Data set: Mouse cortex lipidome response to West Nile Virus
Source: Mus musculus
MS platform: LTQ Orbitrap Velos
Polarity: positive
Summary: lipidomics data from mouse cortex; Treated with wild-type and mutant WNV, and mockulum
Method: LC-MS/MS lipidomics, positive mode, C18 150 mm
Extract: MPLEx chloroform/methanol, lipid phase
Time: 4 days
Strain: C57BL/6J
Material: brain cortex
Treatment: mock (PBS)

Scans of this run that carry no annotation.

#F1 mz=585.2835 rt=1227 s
273.135 246
375.968 178
416.300 203
461.405 217
483.458 202
485.401 289
521.485 345
525.498 184
539.429 533
540.508 176
556.162 226
566.468 583
567.378 999
568.426 196

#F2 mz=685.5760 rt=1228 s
172.158 147
210.144 135
294.175 287
295.176 249
296.231 306
298.239 112
356.130 128
429.060 154
430.076 222
435.159 153
609.529 435
626.351 236
627.511 999
667.361 166

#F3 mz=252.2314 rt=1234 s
117.952 81
150.131 66
152.080 48
163.116 37
167.086 71
191.166 75
191.919 141
196.073 143
210.120 65
224.080 151
224.915 65
234.148 670
235.173 999

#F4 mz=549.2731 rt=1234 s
104.107 473
105.110 77
128.954 33
184.073 999
185.077 162
207.998 92
342.308 109
444.256 69
461.262 50
462.265 258
531.362 54

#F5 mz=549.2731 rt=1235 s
183.972 186
185.052 30
207.927 35
308.135 36
443.241 200
444.280 275
461.267 134
462.270 138
464.222 66
530.367 999
531.428 558

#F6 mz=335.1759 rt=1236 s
137.084 287
153.115 117
179.070 268
191.245 157
205.073 192
235.132 184
237.210 121
251.236 129
265.045 126
277.227 162
293.079 128
294.063 250
299.266 125
317.248 999

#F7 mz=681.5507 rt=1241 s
266.924 192
431.046 188
481.374 663
505.361 182
508.361 232
510.473 319
565.378 308
583.576 186
594.332 690
596.242 224
623.561 999
654.462 204
663.587 921
664.414 232

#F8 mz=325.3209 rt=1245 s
149.120 68
163.177 64
185.110 72
194.938 67
217.126 72
235.207 186
253.231 999
255.051 64
261.263 74
264.861 104
269.210 82
280.185 570
307.233 496
308.286 105

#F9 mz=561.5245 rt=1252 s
246.203 78
263.195 66
264.274 191
265.258 62
280.231 673
281.233 999
282.248 489
364.262 81
365.355 98
501.359 32
543.520 47
544.473 39
561.519 269

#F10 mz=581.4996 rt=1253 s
302.195 146
313.256 128
314.243 264
365.322 193
435.409 117
440.518 322
455.279 167
493.408 146
507.408 235
521.360 496
525.342 144
545.518 119
554.452 117
563.374 999

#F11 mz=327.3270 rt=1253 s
95.086 543
98.984 999
109.102 970
147.907 414
153.070 609
280.262 823
301.341 411

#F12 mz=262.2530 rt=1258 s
123.065 70
133.026 113
135.120 211
147.134 54
161.174 86
163.150 101
165.166 80
175.164 120
203.139 57
217.254 77
219.224 123
221.255 46
243.927 85
245.207 999

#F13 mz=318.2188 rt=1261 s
178.010 340
190.207 106
263.190 999

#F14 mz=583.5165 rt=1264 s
287.246 114
304.270 215
341.320 231
441.458 131
442.318 998
443.540 460
473.241 301
476.767 96
486.395 84
495.375 98
498.224 113
523.345 163
565.320 999
566.461 150

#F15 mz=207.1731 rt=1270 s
67.087 101
83.008 39
93.095 165
97.009 52
119.089 172
121.140 179
133.015 75
147.100 107
165.134 38
189.195 999

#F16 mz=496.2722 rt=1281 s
132.877 46
340.333 249
384.267 210
423.346 79
436.341 195
437.466 165
451.205 130
460.005 248
468.242 137
477.392 402
478.504 999
479.438 162

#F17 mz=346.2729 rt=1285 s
135.062 451
149.058 262
159.127 270
163.161 335
171.073 247
172.100 296
187.092 381
215.164 298
245.157 283
259.027 242
265.225 316
301.179 381
328.270 264
329.275 999

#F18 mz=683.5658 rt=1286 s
172.160 96
256.258 76
280.312 100
294.244 183
296.269 79
369.319 66
498.412 66
595.647 66
596.469 197
598.440 66
625.532 999
647.421 69
665.531 127
683.573 512

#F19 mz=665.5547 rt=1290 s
184.099 239
352.368 185
480.461 111
524.256 196
559.906 124
580.299 232
589.619 132
605.362 140
607.592 999
609.411 149
620.361 130
622.500 151
647.526 358
648.471 146

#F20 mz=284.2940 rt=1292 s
139.038 10
152.194 12
153.047 9
172.072 8
172.907 10
200.070 9
225.112 10
228.117 13
238.076 16
239.246 18
249.222 37
266.282 102
267.204 116
284.298 999

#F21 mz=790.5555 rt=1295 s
265.125 59
550.386 95
605.673 999
649.527 106
650.168 82
663.925 59
703.452 203
705.360 175
731.597 110
734.341 73
746.577 109
747.476 72
772.561 486
773.591 159

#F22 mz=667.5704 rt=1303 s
277.300 105
278.245 70
280.237 83
294.297 157
296.143 96
370.426 115
526.351 286
591.526 501
607.341 87
609.688 459
622.569 83
624.289 106
649.427 332
667.562 999

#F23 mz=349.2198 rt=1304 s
170.083 97
208.078 294
209.104 40
266.136 540
332.146 999
333.207 104

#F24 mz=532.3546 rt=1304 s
319.108 154
375.171 999
391.320 91
431.234 251

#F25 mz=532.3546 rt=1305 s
391.353 231
431.263 203
469.346 66
487.310 999
514.490 38

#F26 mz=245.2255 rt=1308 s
95.073 73
119.110 169
121.094 318
133.064 411
135.106 206
137.180 94
147.058 719
149.105 418
161.111 962
163.095 526
175.111 999
189.132 704
203.130 188
217.117 343

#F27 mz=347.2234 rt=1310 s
125.015 31
142.159 33
170.096 74
171.099 83
206.073 339
207.076 375
208.084 32
208.205 68
209.209 117
264.151 330
265.154 840
296.233 54
330.198 70
331.201 999

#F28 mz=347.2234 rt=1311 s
170.135 120
171.146 88
206.134 127
207.053 164
208.058 299
209.110 42
264.120 128
265.163 297
266.117 438
330.207 108
331.190 999
332.153 949
332.856 32

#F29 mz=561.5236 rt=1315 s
246.224 59
247.227 50
263.229 68
264.210 119
265.285 119
280.291 599
281.266 999
282.200 790
476.005 54
501.584 104
503.184 67
504.847 54
543.384 311
544.504 276

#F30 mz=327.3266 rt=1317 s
83.119 182
124.004 187
133.105 705
175.122 484
243.010 442
251.105 501
252.141 999
253.054 448
258.275 470
261.201 433
274.258 850
283.342 640
309.344 426

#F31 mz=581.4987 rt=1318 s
183.912 163
302.212 516
392.313 155
393.153 285
440.295 934
441.277 999
469.415 194
521.236 489
523.619 337
525.355 290
536.532 242
563.426 925
564.339 407
569.848 206

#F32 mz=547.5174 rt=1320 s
268.265 109
280.240 132
341.360 61
461.304 48
463.131 46
465.091 70
474.287 52
484.585 52
487.272 435
488.267 999
489.257 138
502.360 81
529.378 291
530.483 309

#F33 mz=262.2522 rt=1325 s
118.991 71
123.081 99
127.095 49
148.963 112
189.161 151
233.206 611
245.111 999

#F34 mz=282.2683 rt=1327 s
183.994 31
245.240 34
247.233 491
264.246 111
265.232 999

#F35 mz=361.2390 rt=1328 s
158.209 31
170.048 122
206.011 292
222.219 39
278.125 501
344.201 999

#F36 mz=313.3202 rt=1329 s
111.033 537
128.972 261
171.155 409
181.085 236
183.037 417
201.123 424
205.049 610
225.090 170
239.111 314
257.188 718
270.193 152
277.282 231
295.271 999
296.329 404

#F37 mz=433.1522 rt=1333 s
146.948 46
153.171 95
215.235 92
245.054 156
319.259 44
320.941 57
377.131 999
397.345 89

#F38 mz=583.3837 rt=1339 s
147.117 105
148.120 64
239.046 69
240.050 54
337.023 263
338.027 309
339.028 262
393.086 168
394.089 369
395.091 407
470.120 147
471.123 266
526.184 266
527.186 999

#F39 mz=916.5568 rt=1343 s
184.073 43
337.023 197
393.085 255
469.117 91
525.181 519
526.163 37
581.241 999
637.308 73

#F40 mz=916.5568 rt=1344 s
280.288 216
313.169 139
423.279 116
526.485 416
581.320 55
637.470 999
638.538 206
664.505 216
856.523 82
898.666 171

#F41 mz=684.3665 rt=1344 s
525.159 60
526.174 121
527.187 120
581.230 75
582.245 315
583.248 999
638.308 50
639.311 522

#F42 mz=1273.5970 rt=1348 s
469.158 36
525.280 136
581.287 460
637.340 999

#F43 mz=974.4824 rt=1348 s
319.367 374
335.321 334
387.339 588
506.233 361
519.357 812
577.680 400
581.699 306
637.228 629
638.490 428
639.429 999
656.378 434
677.542 287
713.641 276
955.549 461

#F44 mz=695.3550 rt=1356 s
263.040 56
277.162 43
279.136 255
355.291 60
429.193 156
430.186 234
453.461 82
466.480 200
554.483 453
597.640 130
639.543 170
677.463 231
686.462 210
695.345 999

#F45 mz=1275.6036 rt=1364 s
525.347 92
526.179 72
527.264 78
581.305 422
582.378 396
583.312 178
637.428 694
638.399 999
639.387 817

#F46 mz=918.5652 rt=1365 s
454.177 144
510.223 421
526.519 297
568.351 248
638.554 148
765.013 111
793.408 99
796.709 153
831.677 827
833.644 276
838.525 100
859.577 429
883.551 155
900.986 999

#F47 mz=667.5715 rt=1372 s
239.062 354
241.942 441
286.256 369
341.122 901
345.215 302
411.166 564
424.458 903
429.187 878
438.449 763
472.171 724
542.101 316
581.537 999
633.769 525
649.694 590

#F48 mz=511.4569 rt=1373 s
229.193 40
230.102 999
247.006 31
340.353 32
355.285 31
357.226 34
418.507 39
451.303 49
466.495 89
493.306 231
494.423 37

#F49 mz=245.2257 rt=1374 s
119.006 247
121.025 270
123.052 168
132.969 526
135.092 272
147.036 762
149.056 379
151.116 127
161.078 814
163.158 732
175.045 999
189.121 636
203.187 236
217.170 325

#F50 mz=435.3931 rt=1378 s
154.047 409
171.049 999
322.857 48
400.406 49
418.359 808

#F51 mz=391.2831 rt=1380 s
195.145 363
219.204 331
221.198 155
238.032 225
251.112 913
279.127 455
293.349 314
294.353 999
327.237 355
337.228 308
345.284 378
345.941 323
355.401 309
373.218 825

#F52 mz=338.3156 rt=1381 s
97.085 54
128.101 59
149.105 145
156.059 66
177.212 141
189.222 49
226.136 65
226.997 53
253.223 92
254.289 65
293.305 185
296.222 89
303.294 333
321.343 999

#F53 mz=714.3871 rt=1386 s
181.026 43
283.109 43
313.120 112
369.182 551
557.206 305
613.269 999
669.331 986

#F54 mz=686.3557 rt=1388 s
362.042 327
430.304 177
478.472 264
516.165 219
533.358 165
546.409 123
587.404 285
588.340 620
607.446 290
627.459 197
642.456 110
658.658 195
667.638 653
668.522 999

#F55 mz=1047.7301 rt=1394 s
506.345 142
524.370 999
538.353 70
627.475 390

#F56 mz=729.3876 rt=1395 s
388.138 570
389.040 434
390.083 251
473.298 224
541.865 254
566.112 384
610.505 396
630.469 257
669.461 520
670.381 999
673.705 260
686.438 223
710.644 417
719.543 225

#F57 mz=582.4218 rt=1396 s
147.116 42
239.046 49
240.050 33
337.023 226
338.026 128
393.085 225
394.089 263
441.318 36
469.116 72
470.120 192
525.179 152
526.183 999

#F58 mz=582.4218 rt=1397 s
441.426 44
525.191 161
526.181 999
527.238 98
564.462 32

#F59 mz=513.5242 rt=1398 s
256.204 556
257.197 999
258.201 553

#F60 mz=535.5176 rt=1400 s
256.317 358
278.228 206
279.265 258
280.179 999
280.993 42
407.214 39
506.493 37
517.308 139
519.160 53
526.705 62

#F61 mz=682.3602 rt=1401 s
393.175 174
400.442 266
499.381 795
541.353 544
554.285 528
561.810 335
597.542 372
620.576 420
623.292 184
637.384 843
639.298 258
664.290 999
666.534 597
674.147 716

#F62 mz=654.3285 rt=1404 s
152.048 239
172.057 164
306.928 288
342.306 321
353.962 195
370.139 369
388.142 302
399.152 279
465.401 999
551.311 220
582.412 816
624.391 326
636.407 300
637.433 190

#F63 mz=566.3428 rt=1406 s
425.316 999
547.604 39
548.442 325

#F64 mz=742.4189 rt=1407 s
303.171 133
425.438 149
449.473 160
459.821 213
581.107 172
615.581 164
618.425 274
658.369 166
663.023 203
683.034 138
698.346 391
723.529 401
724.491 999
725.381 286

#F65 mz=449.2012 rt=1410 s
83.049 196
168.071 716
221.162 200
247.146 191
264.732 643
294.239 193
351.237 289
365.288 880
404.213 743
407.461 450
413.413 214
414.420 301
431.455 770
432.358 999

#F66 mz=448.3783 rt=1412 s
109.021 361
167.119 263
232.234 273
277.332 258
290.193 286
291.353 349
312.375 409
320.219 441
390.314 236
391.262 617
413.457 999
416.399 502
418.328 873
431.334 791

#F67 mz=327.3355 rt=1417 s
146.928 294
177.022 117
189.196 92
227.137 126
250.948 207
255.287 999
267.133 259
291.292 153
292.352 369
309.224 524
310.278 774

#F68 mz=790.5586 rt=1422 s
184.082 317
370.287 89
580.512 86
592.438 93
605.671 755
649.658 238
692.662 147
703.536 99
710.526 89
730.368 103
747.606 258
754.539 148
772.647 999
773.687 207

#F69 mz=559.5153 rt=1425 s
280.286 67
418.437 391
419.212 43
427.335 43
461.323 159
474.354 37
485.390 43
496.491 79
514.404 71
523.646 35
529.638 43
541.413 999
542.510 219
550.260 84

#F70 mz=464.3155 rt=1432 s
310.262 127
419.231 138
421.295 999
446.271 446
447.308 72

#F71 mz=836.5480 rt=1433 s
651.516 999
695.590 106
738.630 69
777.515 57
800.625 48
818.466 188

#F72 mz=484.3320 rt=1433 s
155.010 32
184.073 49
312.318 34
341.303 264
342.308 205
343.311 999

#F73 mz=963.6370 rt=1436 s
341.322 124
464.376 206
482.311 999
945.544 44

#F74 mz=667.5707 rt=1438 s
279.070 350
296.339 543
401.053 222
526.236 656
527.511 375
569.433 243
591.642 487
607.322 710
609.580 999
626.392 191
632.718 191
649.409 712
650.414 207
658.294 663

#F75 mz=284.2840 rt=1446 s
192.184 30
247.183 45
248.182 314
249.179 451
265.218 31
266.224 533
267.192 999

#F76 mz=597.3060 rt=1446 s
112.843 49
115.074 61
116.847 64
157.857 53
195.766 62
237.022 56
259.833 62
307.077 52
341.303 402
342.307 999
353.041 58
394.198 62
455.134 553
465.660 57

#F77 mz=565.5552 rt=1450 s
266.290 46
282.243 573
283.257 999
284.272 559
425.419 33

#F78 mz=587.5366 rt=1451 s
159.080 290
160.083 203
184.142 141
204.041 999
247.921 182
267.326 144
273.059 140
284.199 147
320.088 579
321.092 377
341.300 221
342.307 261
447.743 145
450.802 147

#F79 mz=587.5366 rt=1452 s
320.211 331
341.338 507
342.400 295
395.280 228
396.200 275
447.391 487
489.427 473
490.332 205
499.346 248
507.403 178
527.251 368
545.138 591
569.038 999
570.549 619

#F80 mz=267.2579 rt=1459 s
110.125 39
136.067 52
141.169 31
150.118 41
151.083 38
169.164 31
247.203 107
249.232 999

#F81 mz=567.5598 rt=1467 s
282.353 236
283.264 693
302.172 154
382.276 150
408.841 144
421.436 150
423.365 148
426.473 999
495.470 504
510.108 205
526.372 171
549.598 481
550.281 387
551.275 244

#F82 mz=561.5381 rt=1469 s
222.200 216
341.356 308
342.346 203
420.372 354
475.017 71
481.105 378
482.723 280
500.380 138
503.960 183
505.250 999
517.310 207
544.414 135
555.282 545

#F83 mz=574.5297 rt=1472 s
136.075 90
293.263 610
302.269 112
341.305 51
433.899 999
442.904 71

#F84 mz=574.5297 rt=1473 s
290.727 37
341.359 130
433.275 98
434.127 999
459.338 32
464.668 40
473.489 50
477.255 33
505.493 52
556.337 37
557.592 237
558.588 54

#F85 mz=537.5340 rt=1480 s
178.965 375
196.923 491
253.117 359
271.946 483
293.195 350
341.343 289
364.397 415
389.189 349
465.523 278
477.938 465
479.380 306
481.288 292
519.612 999
520.965 294

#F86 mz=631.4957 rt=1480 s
194.115 83
206.115 238
208.130 88
220.130 225
221.137 28
234.145 21
236.125 33
250.141 505
318.240 187
320.256 50
334.234 168
349.245 23
363.261 29
631.501 999

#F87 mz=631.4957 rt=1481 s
207.049 376
250.218 295
265.248 292
279.349 263
293.226 320
334.318 408
345.190 292
347.320 277
414.256 267
433.313 256
475.173 271
491.424 941
613.501 999
614.577 821

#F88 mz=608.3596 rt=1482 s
248.161 131
301.130 141
419.225 136
454.434 357
463.444 288
467.536 639
468.688 191
506.772 354
525.973 241
551.449 801
552.385 999
589.786 154
590.443 305
591.286 295

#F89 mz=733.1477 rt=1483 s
135.081 40
151.075 50
184.073 999
185.077 53
191.143 119
269.137 36
342.189 42
548.239 45

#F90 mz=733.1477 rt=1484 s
184.034 508
392.273 153
437.273 144
478.463 145
547.566 171
591.520 471
634.608 192
645.384 295
669.662 176
672.702 181
689.605 220
696.560 252
714.594 999
715.658 378

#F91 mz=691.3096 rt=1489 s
549.526 957
635.128 509
672.451 999
673.493 719
